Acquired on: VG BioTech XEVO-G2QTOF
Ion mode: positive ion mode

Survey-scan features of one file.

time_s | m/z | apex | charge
471 | 151.035 | 1.1e2 | -
472 | 147.931 | 2.0e2 | -
472 | 318.301 | 2.0e2 | -
472 | 181.159 | 1.2e2 | -
472 | 213.183 | 2.4e2 | -
472 | 156.990 | 1.6e2 | -
472 | 113.014 | 1.6e2 | -
472 | 171.151 | 1.4e2 | -
472 | 318.307 | 1.1e2 | -
472 | 269.214 | 1.7e2 | -
472 | 251.142 | 1.4e2 | -
472 | 156.994 | 1.3e2 | -
473 | 149.930 | 1.8e2 | -
473 | 281.250 | 1.7e2 | -
473 | 295.224 | 1.1e2 | -
474 | 188.956 | 1.9e2 | -
474 | 90.504 | 3.3e2 | -
474 | 140.993 | 1.0e2 | -
474 | 269.209 | 1.5e2 | -
474 | 163.149 | 1.1e2 | -
476 | 131.533 | 1.6e2 | -
476 | 141.982 | 1.5e2 | -
476 | 147.928 | 1.8e2 | -
476 | 128.950 | 1.7e2 | -
476 | 511.188 | 1.5e2 | -
476 | 157.998 | 1.1e2 | -
476 | 199.169 | 2.4e2 | -
476 | 112.520 | 2.1e2 | -
476 | 297.237 | 1.8e2 | -
476 | 171.150 | 1.4e2 | -
476 | 160.094 | 1.3e2 | -
477 | 139.987 | 3.1e2 | -
477 | 130.049 | 2.2e2 | -
477 | 163.038 | 1.4e2 | -
477 | 148.060 | 1.3e2 | -
477 | 156.987 | 1.1e2 | -
477 | 186.955 | 1.6e2 | -
477 | 223.985 | 1.4e2 | -
477 | 251.202 | 1.2e2 | -
477 | 190.957 | 1.8e2 | -
477 | 279.234 | 1.1e2 | -
477 | 94.044 | 1.3e2 | -
477 | 147.074 | 1.5e2 | -
477 | 195.991 | 1.2e2 | -
478 | 281.249 | 2.9e2 | -
478 | 295.230 | 2.0e2 | -
478 | 251.135 | 1.0e2 | -
478 | 199.164 | 1.8e2 | -
478 | 149.931 | 1.9e2 | -
478 | 511.198 | 1.7e2 | -
478 | 126.973 | 1.1e2 | -
479 | 112.519 | 2.2e2 | -
479 | 337.214 | 1.2e2 | -
479 | 140.997 | 1.1e2 | -
479 | 153.130 | 1.1e2 | -
480 | 281.245 | 3.0e2 | -
480 | 102.032 | 1.8e2 | -
480 | 160.096 | 1.2e2 | -
480 | 91.504 | 2.9e2 | -
480 | 176.092 | 1.4e2 | -
480 | 279.228 | 1.5e2 | -
480 | 251.138 | 1.2e2 | -
481 | 511.186 | 1.2e2 | -
481 | 148.063 | 1.9e2 | -
481 | 182.961 | 1.1e2 | -
481 | 153.128 | 2.2e2 | -
481 | 143.958 | 1.3e2 | -
482 | 223.989 | 1.9e2 | -
482 | 188.959 | 1.8e2 | -
482 | 158.001 | 1.3e2 | -
482 | 449.107 | 1.4e2 | -
482 | 295.234 | 1.6e2 | -
482 | 131.532 | 1.2e2 | -
482 | 158.005 | 1.1e2 | -
482 | 142.118 | 1.0e2 | -
482 | 91.500 | 1.5e2 | -
482 | 281.248 | 3.1e2 | -
482 | 110.019 | 2.8e2 | -
483 | 251.197 | 2.0e2 | -
483 | 186.957 | 1.4e2 | -
483 | 142.122 | 2.5e2 | -
483 | 102.034 | 1.9e2 | -
483 | 169.978 | 1.4e2 | -
483 | 297.244 | 1.2e2 | -
484 | 139.988 | 3.4e2 | -
484 | 195.993 | 1.2e2 | -
484 | 139.985 | 2.3e2 | -
484 | 163.039 | 2.1e2 | -
484 | 297.236 | 1.6e2 | -
484 | 213.182 | 1.4e2 | -
485 | 281.250 | 3.0e2 | -
485 | 355.109 | 1.3e2 | -
486 | 142.125 | 2.8e2 | -
486 | 160.096 | 1.7e2 | -
486 | 251.142 | 1.7e2 | -
487 | 165.983 | 1.1e2 | -
487 | 188.960 | 2.0e2 | -
487 | 297.244 | 1.6e2 | -
487 | 547.204 | 1.1e2 | -
487 | 91.504 | 1.9e2 | -
487 | 491.252 | 1.2e2 | -
488 | 186.980 | 2.1e2 | -
488 | 149.930 | 1.6e2 | -
488 | 335.199 | 1.1e2 | -
488 | 190.957 | 2.2e2 | -
488 | 156.989 | 2.0e2 | -
488 | 163.038 | 1.9e2 | -
488 | 186.956 | 1.6e2 | -
489 | 279.232 | 2.0e2 | -
489 | 169.976 | 2.0e2 | -
489 | 190.964 | 1.1e2 | -
489 | 182.963 | 1.0e2 | -
489 | 147.931 | 1.6e2 | -
490 | 148.057 | 2.2e2 | -
490 | 130.966 | 1.6e2 | -
490 | 295.228 | 1.5e2 | -
490 | 130.050 | 1.9e2 | -
490 | 158.001 | 1.2e2 | -
490 | 130.963 | 1.1e2 | -
490 | 153.126 | 1.3e2 | -
490 | 154.989 | 1.1e2 | -
490 | 158.006 | 1.1e2 | -
491 | 128.949 | 1.7e2 | -
491 | 223.987 | 1.7e2 | -
491 | 186.978 | 1.7e2 | -
491 | 279.226 | 1.4e2 | -
491 | 325.233 | 1.3e2 | -
491 | 176.091 | 1.2e2 | -
491 | 188.956 | 2.1e2 | -
491 | 147.928 | 1.5e2 | -
492 | 190.949 | 1.1e2 | -
492 | 199.171 | 1.8e2 | -
492 | 449.104 | 1.6e2 | -
492 | 279.235 | 1.6e2 | -
492 | 213.184 | 1.3e2 | -
492 | 141.982 | 1.3e2 | -
492 | 131.532 | 1.2e2 | -
492 | 269.207 | 1.1e2 | -
492 | 281.242 | 2.7e2 | -
493 | 163.037 | 1.9e2 | -
493 | 224.164 | 1.3e2 | -
493 | 151.036 | 1.0e2 | -
493 | 295.224 | 2.1e2 | -
493 | 251.199 | 1.8e2 | -
493 | 199.166 | 1.2e2 | -
493 | 139.979 | 1.2e2 | -
494 | 281.254 | 1.8e2 | -
494 | 89.505 | 1.1e2 | -
494 | 125.966 | 1.2e2 | -
494 | 112.519 | 3.0e2 | -
494 | 186.958 | 1.6e2 | -
494 | 140.990 | 1.2e2 | -
494 | 227.201 | 1.7e2 | -
494 | 295.227 | 1.5e2 | -
494 | 141.957 | 1.3e2 | -
495 | 281.246 | 3.0e2 | -
496 | 110.020 | 2.3e2 | -
496 | 94.044 | 2.1e2 | -
496 | 148.061 | 1.7e2 | -
496 | 176.090 | 1.3e2 | -
496 | 139.982 | 1.1e2 | -
497 | 141.981 | 2.1e2 | -
497 | 148.056 | 1.4e2 | -
497 | 130.046 | 1.0e2 | -
497 | 153.129 | 1.6e2 | -
497 | 297.245 | 1.4e2 | -
497 | 295.227 | 1.9e2 | -
497 | 147.928 | 1.5e2 | -
497 | 131.534 | 1.4e2 | -
497 | 355.105 | 1.2e2 | -
497 | 115.963 | 1.1e2 | -
498 | 279.229 | 2.8e2 | -
498 | 199.169 | 2.5e2 | -
498 | 91.505 | 1.8e2 | -
498 | 251.137 | 1.3e2 | -
498 | 186.953 | 1.2e2 | -
498 | 113.018 | 1.5e2 | -
498 | 149.930 | 2.1e2 | -
498 | 190.957 | 1.9e2 | -
498 | 111.115 | 1.3e2 | -
499 | 213.186 | 1.7e2 | -
499 | 171.151 | 1.4e2 | -
499 | 199.173 | 1.4e2 | -
499 | 156.993 | 1.2e2 | -
499 | 139.989 | 3.1e2 | -
499 | 142.123 | 1.7e2 | -
499 | 114.016 | 1.2e2 | -
499 | 223.990 | 2.3e2 | -
499 | 188.955 | 1.7e2 | -
499 | 185.152 | 1.1e2 | -
499 | 163.038 | 1.5e2 | -
499 | 190.953 | 1.5e2 | -
499 | 211.166 | 1.0e2 | -
499 | 140.995 | 1.7e2 | -
500 | 449.112 | 1.8e2 | -
500 | 91.502 | 1.6e2 | -
500 | 353.208 | 1.2e2 | -
500 | 281.247 | 2.9e2 | -
500 | 190.960 | 2.0e2 | -
500 | 297.241 | 2.0e2 | -
500 | 169.976 | 1.4e2 | -
501 | 335.200 | 1.2e2 | -
501 | 199.169 | 1.6e2 | -
501 | 195.996 | 1.3e2 | -
501 | 171.144 | 1.1e2 | -
501 | 110.017 | 2.4e2 | -
501 | 163.043 | 1.5e2 | -
502 | 171.148 | 2.0e2 | -
502 | 297.236 | 1.6e2 | -
502 | 140.994 | 1.3e2 | -
502 | 297.249 | 1.1e2 | -
502 | 128.952 | 1.4e2 | -
502 | 90.508 | 2.9e2 | -
502 | 186.983 | 2.2e2 | -
502 | 353.271 | 1.9e2 | -
503 | 156.992 | 2.0e2 | -
503 | 190.957 | 1.6e2 | -
503 | 102.032 | 1.2e2 | -
503 | 335.201 | 1.6e2 | -
503 | 224.162 | 1.1e2 | -
503 | 188.958 | 1.6e2 | -
503 | 223.985 | 1.4e2 | -
503 | 211.166 | 1.0e2 | -
504 | 182.964 | 1.5e2 | -
504 | 353.279 | 1.2e2 | -
504 | 147.935 | 1.6e2 | -
504 | 177.162 | 1.2e2 | -
504 | 139.988 | 3.2e2 | -
504 | 91.501 | 2.2e2 | -
504 | 153.133 | 1.6e2 | -
504 | 251.200 | 2.2e2 | -
504 | 111.526 | 1.6e2 | -
505 | 142.124 | 1.5e2 | -
505 | 223.988 | 1.9e2 | -
505 | 163.036 | 1.5e2 | -
505 | 281.241 | 1.2e2 | -
505 | 269.209 | 1.1e2 | -
505 | 147.930 | 2.1e2 | -
505 | 251.141 | 1.7e2 | -
505 | 130.967 | 1.2e2 | -
507 | 110.020 | 3.3e2 | -
507 | 281.248 | 2.4e2 | -
507 | 130.047 | 1.7e2 | -
507 | 186.985 | 1.9e2 | -
507 | 335.195 | 1.6e2 | -
507 | 199.168 | 1.2e2 | -
507 | 195.992 | 2.0e2 | -
507 | 153.127 | 1.7e2 | -
507 | 186.977 | 1.7e2 | -
507 | 295.230 | 1.5e2 | -
508 | 112.518 | 2.3e2 | -
508 | 165.982 | 1.1e2 | -
508 | 279.232 | 3.2e2 | -
509 | 163.039 | 2.2e2 | -
509 | 342.299 | 1.1e2 | -
509 | 281.250 | 2.1e2 | -
509 | 148.061 | 1.6e2 | -
509 | 156.990 | 1.2e2 | -
509 | 128.951 | 1.4e2 | -
509 | 160.099 | 1.3e2 | -
509 | 190.956 | 2.6e2 | -
509 | 130.050 | 2.3e2 | -
509 | 188.961 | 1.8e2 | -
509 | 160.095 | 1.3e2 | -
510 | 353.206 | 1.8e2 | -
510 | 142.991 | 1.2e2 | -
510 | 132.530 | 1.1e2 | -
510 | 227.202 | 2.1e2 | -
510 | 169.980 | 1.3e2 | -
510 | 188.958 | 2.2e2 | -
510 | 518.321 | 2.2e2 | -
510 | 213.151 | 1.7e2 | -
510 | 186.955 | 1.5e2 | -
510 | 182.982 | 1.4e2 | -
510 | 176.094 | 1.2e2 | -
510 | 223.986 | 1.2e2 | -
510 | 94.547 | 1.2e2 | -
510 | 102.034 | 1.3e2 | -
510 | 449.108 | 1.0e2 | -
511 | 139.985 | 3.3e2 | -
511 | 181.120 | 2.6e2 | -
511 | 94.046 | 1.1e2 | -
511 | 156.987 | 2.1e2 | -
511 | 149.926 | 1.7e2 | -
511 | 186.982 | 2.5e2 | -
512 | 141.982 | 2.3e2 | -
512 | 335.201 | 1.9e2 | -
512 | 182.964 | 1.3e2 | -
512 | 149.932 | 2.0e2 | -
512 | 158.002 | 1.2e2 | -
512 | 279.235 | 3.4e2 | -
512 | 518.328 | 2.2e2 | -
512 | 151.033 | 1.1e2 | -
513 | 142.123 | 1.5e2 | -
513 | 91.501 | 1.3e2 | -
513 | 281.245 | 1.8e2 | -
513 | 140.994 | 1.6e2 | -
513 | 176.089 | 1.1e2 | -
513 | 297.238 | 2.1e2 | -
513 | 130.965 | 1.2e2 | -
513 | 224.162 | 1.1e2 | -
513 | 109.102 | 1.1e2 | -
513 | 237.187 | 1.0e2 | -
514 | 113.015 | 3.3e2 | -
514 | 110.022 | 2.5e2 | -
514 | 91.505 | 2.2e2 | -
514 | 564.395 | 1.8e2 | -
514 | 269.209 | 1.3e2 | -
514 | 195.996 | 1.2e2 | -
514 | 297.242 | 2.8e2 | -
515 | 353.262 | 2.1e2 | -
515 | 176.093 | 1.9e2 | -
515 | 449.110 | 1.4e2 | -
515 | 158.003 | 1.1e2 | -
515 | 190.955 | 2.3e2 | -
515 | 227.199 | 1.4e2 | -
515 | 367.152 | 1.1e2 | -
515 | 94.046 | 1.1e2 | -
515 | 142.119 | 1.2e2 | -
516 | 163.040 | 1.8e2 | -
517 | 94.044 | 1.7e2 | -
517 | 353.209 | 1.6e2 | -
517 | 213.182 | 1.3e2 | -
517 | 89.506 | 1.3e2 | -
517 | 91.007 | 1.2e2 | -
518 | 421.237 | 2.0e2 | -
518 | 275.200 | 1.5e2 | -
518 | 131.532 | 2.0e2 | -
518 | 148.060 | 1.6e2 | -
518 | 151.036 | 1.4e2 | -
518 | 188.958 | 2.5e2 | -
519 | 130.052 | 1.5e2 | -
519 | 99.512 | 1.3e2 | -
519 | 225.184 | 1.1e2 | -
519 | 142.123 | 1.6e2 | -
519 | 335.194 | 1.6e2 | -
519 | 147.928 | 2.0e2 | -
519 | 109.519 | 1.0e2 | -
519 | 163.036 | 2.5e2 | -
519 | 355.097 | 1.4e2 | -
519 | 294.211 | 1.2e2 | -
520 | 449.107 | 1.5e2 | -
520 | 156.991 | 1.5e2 | -
520 | 142.119 | 1.8e2 | -
520 | 91.500 | 1.5e2 | -
520 | 156.986 | 1.2e2 | -
520 | 112.516 | 2.4e2 | -
520 | 153.128 | 1.6e2 | -
520 | 149.934 | 1.4e2 | -
520 | 476.274 | 1.2e2 | -
520 | 116.071 | 1.2e2 | -
520 | 298.244 | 1.1e2 | -
520 | 141.982 | 1.8e2 | -
520 | 225.185 | 1.4e2 | -
521 | 113.018 | 2.1e2 | -
521 | 139.987 | 3.3e2 | -
521 | 94.045 | 1.6e2 | -
521 | 518.319 | 2.4e2 | -
521 | 279.226 | 2.1e2 | -
521 | 113.016 | 2.6e2 | -
521 | 163.038 | 2.3e2 | -
522 | 158.962 | 3.5e2 | -
522 | 297.244 | 2.6e2 | -
522 | 141.987 | 1.4e2 | -
522 | 148.057 | 1.3e2 | -
522 | 130.049 | 1.9e2 | -
522 | 131.536 | 1.7e2 | -
522 | 169.974 | 1.5e2 | -
523 | 110.020 | 2.8e2 | -
523 | 279.237 | 1.6e2 | -
523 | 195.990 | 1.6e2 | -
523 | 163.043 | 1.1e2 | -
523 | 186.984 | 1.6e2 | -
524 | 91.503 | 2.1e2 | -
524 | 102.033 | 1.4e2 | -
524 | 518.337 | 1.3e2 | -
524 | 523.272 | 1.3e2 | -
524 | 156.992 | 1.4e2 | -
524 | 329.254 | 1.2e2 | -
525 | 147.929 | 2.5e2 | -
525 | 188.957 | 2.0e2 | -
525 | 141.981 | 1.6e2 | -
525 | 186.981 | 2.9e2 | -
525 | 281.245 | 2.3e2 | -
525 | 213.184 | 1.8e2 | -
525 | 449.110 | 1.8e2 | -
525 | 142.120 | 1.2e2 | -
525 | 149.931 | 1.9e2 | -
525 | 151.036 | 1.4e2 | -
525 | 227.199 | 1.1e2 | -
525 | 355.095 | 1.1e2 | -
526 | 176.094 | 1.3e2 | -
526 | 101.070 | 1.2e2 | -
526 | 186.962 | 1.2e2 | -
526 | 160.093 | 1.1e2 | -
526 | 190.958 | 1.9e2 | -
526 | 171.150 | 1.3e2 | -
528 | 112.522 | 2.5e2 | -
528 | 251.140 | 2.1e2 | -
528 | 163.043 | 1.4e2 | -
